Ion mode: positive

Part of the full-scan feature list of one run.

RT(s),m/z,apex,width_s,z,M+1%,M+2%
942,581.575,6.1e1,6,-,-,-
942,482.461,5.6e1,8,-,-,-
942,607.597,5.5e1,9,-,-,-
942,637.638,4.1e1,10,-,-,-
942,649.622,4.0e1,5,-,-,-
942,514.527,2.9e1,10,-,-,-
942,770.753,1.6e1,5,-,-,-
942,129.985,1.4e1,5,-,-,-
943,577.542,4.9e1,5,-,-,-
943,535.500,4.6e1,9,-,-,-
943,518.468,3.6e1,10,-,-,-
943,617.404,2.2e1,3,-,-,-
943,453.782,2.0e1,8,-,-,-
943,756.715,9.1e0,3,-,-,-
943,591.557,5.1e1,16,-,-,-
943,563.531,5.0e1,12,-,-,-
943,609.609,4.7e1,9,-,-,-
943,684.630,3.2e1,10,-,-,-
943,519.461,2.3e1,6,-,-,-
943,408.332,2.1e1,4,-,-,-
943,383.274,2.0e1,4,-,-,-
943,454.449,1.8e1,5,-,-,-
943,138.973,1.8e1,8,-,-,-
943,464.418,1.5e1,7,-,-,-
943,100.959,1.3e1,6,-,-,-
944,157.083,5.9e1,23,-,-,-
944,678.690,3.7e1,3,-,-,-
944,484.482,3.6e1,5,-,-,-
944,659.628,2.5e1,3,-,-,-
944,507.462,1.7e1,8,-,-,-
944,765.471,1.4e1,3,-,-,-
944,306.896,1.4e1,5,-,-,-
944,635.621,3.9e1,4,-,-,-
944,714.667,2.0e1,2,-,-,-
945,582.581,6.7e1,5,-,-,-
945,616.571,6.6e1,4,-,-,-
945,579.562,6.3e1,13,-,-,-
945,600.540,5.3e1,9,-,-,-
945,652.657,4.9e1,5,-,-,-
945,558.499,4.7e1,9,-,-,-
945,603.553,4.5e1,9,-,-,-
945,690.684,4.1e1,7,-,-,-
945,504.445,2.2e1,5,-,-,-
945,509.472,1.9e1,4,-,-,-
945,313.241,1.6e1,4,-,-,-
945,605.578,5.3e1,20,-,-,-
945,763.436,2.6e1,3,-,-,-
945,685.627,2.5e1,4,-,-,-
946,549.509,4.9e1,10,-,-,-
946,651.649,3.8e1,3,-,-,-
946,656.606,3.7e1,7,-,-,-
946,544.488,2.8e1,4,-,-,-
946,533.481,2.7e1,6,-,-,-
946,114.013,1.2e1,9,-,-,-
946,186.146,1.1e1,5,-,-,-
946,496.477,5.3e1,7,-,-,-
946,589.544,4.1e1,5,-,-,-
946,523.505,3.2e1,5,-,-,-
946,705.700,1.9e1,3,-,-,-
946,746.737,1.5e1,3,-,-,-
947,678.677,4.8e1,6,-,-,-
947,511.504,3.6e1,5,-,-,-
947,645.600,3.5e1,3,-,-,-
947,499.500,2.4e1,4,-,-,-
947,481.448,1.7e1,9,-,-,-
947,532.470,5.0e1,5,-,-,-
947,675.645,3.1e1,19,-,-,-
947,165.993,2.1e1,3,-,-,-
947,450.398,1.4e1,4,-,-,-
948,660.639,6.4e1,14,-,-,-
948,595.598,5.4e1,7,-,-,-
948,623.611,5.2e1,5,-,-,-
948,702.670,3.6e1,11,-,-,-
948,684.628,3.0e1,4,-,-,-
948,101.967,1.3e1,4,-,-,-
948,676.663,5.5e1,11,-,-,-
948,593.580,5.3e1,5,-,-,-
948,635.606,4.6e1,4,-,-,-
948,649.640,3.9e1,5,-,-,-
948,129.984,1.5e1,6,-,-,-
949,395.215,5.4e1,4,-,-,-
949,546.494,5.3e1,20,-,-,-
949,484.477,3.9e1,3,-,-,-
949,146.978,3.7e1,9,-,-,-
949,665.661,3.4e1,3,-,-,-
949,472.486,1.9e1,11,-,-,-
949,313.228,1.8e1,7,-,-,-
949,557.569,1.5e1,7,-,-,-
949,672.641,5.2e1,4,-,-,-
949,621.603,4.9e1,12,-,-,-
949,555.555,4.5e1,12,-,-,-
949,609.588,4.0e1,3,-,-,-
949,575.528,3.7e1,11,-,-,-
949,687.655,2.0e1,6,-,-,-
949,573.392,1.8e1,5,-,-,-
950,638.636,6.6e1,7,-,-,-
950,617.575,4.4e1,14,-,-,-
950,470.466,3.6e1,8,-,-,-
950,611.627,3.6e1,11,-,-,-
950,223.987,3.4e1,5,-,-,-
